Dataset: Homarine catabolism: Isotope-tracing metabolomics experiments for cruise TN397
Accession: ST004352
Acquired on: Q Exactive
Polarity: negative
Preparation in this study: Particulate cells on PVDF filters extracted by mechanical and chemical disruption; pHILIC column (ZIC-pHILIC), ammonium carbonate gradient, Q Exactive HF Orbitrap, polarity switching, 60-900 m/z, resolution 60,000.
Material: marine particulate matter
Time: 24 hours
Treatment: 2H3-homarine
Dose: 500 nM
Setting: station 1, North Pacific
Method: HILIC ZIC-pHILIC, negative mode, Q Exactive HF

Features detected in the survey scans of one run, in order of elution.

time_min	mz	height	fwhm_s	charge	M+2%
7.84	78.8807	1.6e5	18	-	-
7.84	120.0193	9.4e4	26	-	-
7.84	301.6836	8.6e4	45	-	-
7.84	193.0728	7.1e4	14	-	-
7.84	117.0448	7.1e4	8	-	-
7.84	157.0115	6.8e4	10	-	-
7.87	174.0668	9.6e4	19	-	-
7.87	210.0784	7.5e4	18	-	-
7.87	82.9598	5.9e4	11	-	-
7.90	61.0360	1.3e5	26	-	-
7.90	110.0237	1.1e5	6	-	-
7.90	94.9128	8.8e4	5	-	-
7.90	208.6120	7.1e4	8	-	-
7.90	199.1703	6.9e4	8	-	-
7.91	138.0188	1.2e5	13	-	-
7.93	61.0020	2.5e5	6	-	-
7.93	301.8888	1.8e5	17	-	-
7.93	80.9536	1.6e5	11	-	-
7.93	78.9543	1.5e5	11	-	-
7.93	96.9106	7.9e4	11	-	-
7.94	96.9764	4.3e5	284	-	-
7.94	95.0604	8.1e4	10	-	-
7.94	151.0506	6.7e4	14	-	-
7.96	180.8265	1.6e5	25	-	-
7.96	156.0560	6.2e4	12	-	-
7.97	154.0867	7.2e4	8	-	-
7.97	157.0116	6.7e4	4	-	-
7.99	122.0350	4.3e5	69	-	-
7.99	135.0668	3.1e5	6	-	-
7.99	200.0940	2.1e5	8	-	-
7.99	160.0622	2.0e5	21	-	-
7.99	225.0893	1.7e5	7	-	-
7.99	108.0387	1.7e5	7	-	-
7.99	158.0464	1.6e5	6	-	-
7.99	98.0349	1.2e5	8	-	-
7.99	191.0934	1.1e5	6	-	-
7.99	205.0729	1.0e5	8	-	-
7.99	204.0888	9.7e4	10	-	-
7.99	80.9021	9.6e4	19	-	-
7.99	188.0574	7.5e4	10	-	-
7.99	226.9297	7.3e4	24	-	-
7.99	123.0190	6.8e4	5	-	-
7.99	115.0504	6.3e4	17	-	-
8.00	160.0509	1.3e5	20	-	-
8.00	178.0617	8.3e4	18	-	-
8.04	116.0707	3.5e5	13	-	-
8.04	214.0802	1.2e5	20	-	-
8.04	94.9127	7.9e4	12	-	-
8.04	88.9870	7.0e4	6	-	-
8.05	178.0716	4.3e5	13	-	-
8.05	180.8416	2.4e5	48	-	-
8.05	197.9955	1.4e5	11	-	-
8.05	277.9223	1.4e5	12	-	-
8.05	195.9975	1.3e5	16	-	-
8.07	290.0072	1.2e5	54	-	-
8.08	178.8436	2.6e5	48	-	-
8.08	162.8403	1.0e5	23	-	-
8.08	78.9048	9.7e4	35	-	-
8.10	267.0740	2.1e5	18	-	-
8.10	184.8224	1.5e5	25	-	-
8.10	80.9022	1.1e5	26	-	-
8.10	72.0079	6.6e4	19	-	-
8.11	182.8244	2.9e5	49	-	-
8.11	100.9846	1.3e5	56	-	-
8.11	303.8868	1.2e5	39	-	-
8.11	139.0157	9.9e4	27	-	-
8.11	158.8444	9.7e4	18	-	-
8.11	78.9311	8.6e4	10	-	-
8.11	183.0671	6.2e4	9	-	-
8.11	100.0030	5.6e4	8	-	-
8.13	91.0210	3.6e5	93	-	-
8.13	61.9982	1.5e5	48	-	-
8.13	61.0271	1.3e5	19	-	-
8.14	213.0735	9.1e4	9	-	-
8.14	61.0431	7.8e4	8	-	-
8.14	171.1386	5.9e4	11	-	-
8.16	76.0029	1.4e5	26	-	-
8.16	174.0780	8.1e4	35	-	-
8.17	155.0013	2.4e5	11	-	-
8.17	222.7647	6.3e4	7	-	-
8.19	218.8961	9.6e4	25	-	-
8.19	110.0237	7.1e4	27	-	-
8.21	119.0605	1.1e5	31	-	-
8.21	80.9291	1.1e5	21	-	-
8.21	78.9305	8.7e4	41	-	-
8.21	157.0116	7.3e4	6	-	-
8.21	165.0774	6.6e4	7	-	-
8.22	264.7370	1.4e5	12	-	-
8.22	112.0142	6.9e4	27	-	-
8.24	61.1154	2.6e5	30	-	-
8.24	256.2365	1.0e5	19	-	-
8.24	98.0349	1.0e5	14	-	-
8.24	120.0193	9.8e4	19	-	-
8.24	77.9685	7.4e4	27	-	-
8.25	61.0362	1.4e5	23	-	-
8.27	160.8423	1.6e5	31	-	-
8.27	73.0158	9.9e4	5	-	-
8.27	87.0189	9.6e4	45	-	-
8.27	228.0699	7.5e4	14	-	-
8.27	162.8403	7.4e4	8	-	-
